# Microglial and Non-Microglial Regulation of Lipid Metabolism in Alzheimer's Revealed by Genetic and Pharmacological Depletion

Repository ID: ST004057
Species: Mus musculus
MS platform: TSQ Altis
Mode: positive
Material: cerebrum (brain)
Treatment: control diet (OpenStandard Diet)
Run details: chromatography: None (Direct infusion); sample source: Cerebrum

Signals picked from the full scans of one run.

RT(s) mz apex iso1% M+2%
595 634.2 1.6e5 - -
595 468.2 1.5e5 - -
596 942.6 2.1e5 - -
596 934.5 2.1e5 74 -
596 619.0 1.9e5 - -
596 520.3 1.4e5 - -
597 686.5 2.2e5 - -
597 917.4 1.9e5 - -
597 399.2 1.9e5 - -
597 396.2 1.8e5 - -
597 388.0 1.8e5 - -
597 644.7 1.7e5 - -
597 994.1 1.7e5 - -
597 666.3 1.4e5 - -
597 374.1 1.2e5 - -
599 485.2 2.2e5 - -
599 400.2 2.1e5 - -
599 583.5 2.0e5 - -
599 868.0 1.8e5 - -
599 909.6 1.8e5 - -
599 512.8 1.7e5 - -
600 931.6 1.9e5 - -
600 626.7 1.8e5 - -
600 652.2 1.7e5 - -
600 967.7 1.6e5 - -
600 989.7 1.5e5 - -
600 611.6 1.5e5 - -
601 985.6 1.9e5 - -
601 950.6 1.8e5 - -
722 638.4 1.8e5 - -
722 927.7 1.8e5 - -
722 919.7 1.8e5 - -
722 924.5 1.8e5 - -
722 666.9 1.8e5 - -
722 672.1 1.7e5 - -
722 980.1 1.6e5 - -
723 871.0 2.1e5 - -
723 561.3 2.1e5 - -
723 703.7 1.9e5 - -
723 969.6 1.8e5 - -
723 935.6 1.7e5 - -
723 636.4 1.5e5 - -
723 662.1 1.3e5 - -
724 892.1 2.1e5 - -
724 908.5 1.9e5 - -
724 651.8 1.9e5 - -
724 620.2 1.7e5 - -
724 918.1 1.5e5 - -
724 584.2 1.5e5 - -
725 714.5 2.1e5 - -
725 932.6 2.1e5 - -
725 990.6 1.7e5 - -
725 961.5 1.7e5 - -
726 945.6 2.0e5 - -
726 612.9 1.9e5 - -
726 944.3 1.8e5 - -
726 588.5 1.6e5 - -
726 975.5 1.4e5 - -
726 931.1 1.4e5 - -
726 908.0 1.1e5 - -
727 628.8 1.9e5 - -
727 980.5 1.7e5 - -
727 557.1 1.6e5 - -
727 959.4 1.6e5 - -
727 923.6 1.6e5 - -
728 656.1 1.9e5 - -
728 701.0 1.9e5 - -
728 642.0 1.8e5 - -
728 911.2 1.7e5 - -
728 635.6 1.7e5 - -
728 893.8 1.6e5 - -
728 974.3 1.2e5 - -
729 627.4 1.9e5 - -
729 729.1 1.9e5 - -
729 895.0 1.8e5 - -
729 962.3 1.8e5 - -
729 993.6 1.8e5 - -
729 997.5 1.7e5 - -
729 658.7 1.6e5 - -
729 586.3 1.5e5 - -
730 638.7 2.1e5 - -
730 916.6 2.1e5 - -
730 925.3 2.0e5 89 -
730 590.2 2.0e5 - -
730 948.1 1.8e5 - -
730 971.0 1.8e5 - -
730 912.2 1.7e5 - -
730 614.4 1.7e5 - -
730 558.0 1.5e5 - -
730 986.0 1.4e5 - -
730 540.3 1.4e5 - -
731 607.3 2.2e5 - -
731 705.4 2.1e5 - -
731 610.8 1.9e5 - -
731 964.5 1.8e5 84 -
731 663.1 1.7e5 - -
731 951.0 1.6e5 - -
731 889.3 1.5e5 - -
732 717.1 1.9e5 - -
732 922.7 1.8e5 94 -
732 874.3 1.8e5 - -
732 658.0 1.8e5 - -
732 612.5 1.7e5 - -
732 622.0 1.6e5 - -
732 891.1 1.6e5 - -
732 998.1 1.4e5 - -
732 514.6 1.2e5 - -
733 566.9 2.1e5 - -
733 645.2 1.9e5 - -
733 961.7 1.7e5 - -
733 992.7 1.6e5 - -
733 585.8 1.5e5 - -
734 902.7 2.1e5 - -
734 610.3 2.0e5 - -
734 604.9 1.8e5 - -
734 857.9 1.8e5 80 -
734 973.0 1.5e5 - -
734 626.1 1.5e5 - -
734 970.0 1.5e5 - -
734 581.8 1.5e5 - -
734 920.2 1.4e5 - -
734 887.3 1.4e5 - -
734 587.9 1.4e5 - -
734 929.0 1.2e5 - -
735 932.2 2.2e5 - -
735 706.2 2.1e5 - -
735 628.4 1.9e5 - -
735 947.6 1.6e5 - -
735 606.8 1.4e5 - -
736 943.6 2.2e5 - -
736 959.7 1.8e5 - -
736 713.9 1.7e5 - -
736 969.5 1.7e5 - -
736 642.5 1.7e5 - -
736 952.4 1.7e5 - -
736 877.2 1.5e5 - -
736 689.8 1.5e5 - -
736 990.9 1.4e5 - -
737 915.1 2.2e5 - -
737 868.0 2.0e5 - -
737 933.6 1.9e5 - -
737 615.7 1.9e5 - -
737 907.5 1.8e5 - -
737 586.6 1.7e5 - -
737 954.2 1.6e5 - -
737 958.0 1.6e5 94 -
737 986.4 1.6e5 98 -
737 867.0 1.5e5 - -
737 995.1 1.4e5 - -
738 655.2 2.0e5 - -
738 634.0 2.0e5 - -
738 886.3 1.9e5 - -
738 650.4 1.9e5 - -
738 962.6 1.8e5 - -
738 703.1 1.6e5 - -
738 955.7 1.6e5 - -
738 521.6 1.5e5 - -
738 925.8 1.4e5 - -
738 980.1 1.3e5 - -
738 961.3 1.3e5 - -
738 992.5 1.3e5 - -
739 690.6 2.1e5 - -
739 965.0 1.7e5 - -
739 558.9 1.7e5 - -
739 593.7 1.7e5 - -
740 557.7 1.9e5 - -
740 643.4 1.8e5 - -
740 972.6 1.8e5 - -
740 661.8 1.8e5 - -
740 966.5 1.7e5 - -
740 685.0 1.6e5 - -
740 540.0 1.5e5 - -
740 950.3 1.4e5 - -
740 995.7 1.4e5 - -
741 942.2 1.9e5 - -
741 529.8 1.9e5 - -
741 926.2 1.7e5 - -
741 945.2 1.7e5 - -
741 968.9 1.5e5 - -
741 556.1 1.4e5 - -
741 968.0 1.2e5 - -
742 889.6 2.1e5 - -
742 616.5 1.9e5 - -
742 895.0 1.9e5 - -
742 996.5 1.8e5 - -
742 956.1 1.7e5 - -
743 932.5 2.1e5 - -
743 717.0 2.1e5 - -
743 664.5 2.0e5 - -
743 885.2 1.8e5 - -
743 907.2 1.8e5 - -
743 611.0 1.8e5 - -
743 611.9 1.8e5 - -
743 902.2 1.7e5 - -
743 583.8 1.7e5 - -
744 676.9 2.1e5 - -
744 649.7 2.1e5 - -
744 612.8 2.0e5 - -
744 977.5 1.9e5 - -
744 558.5 1.8e5 - -
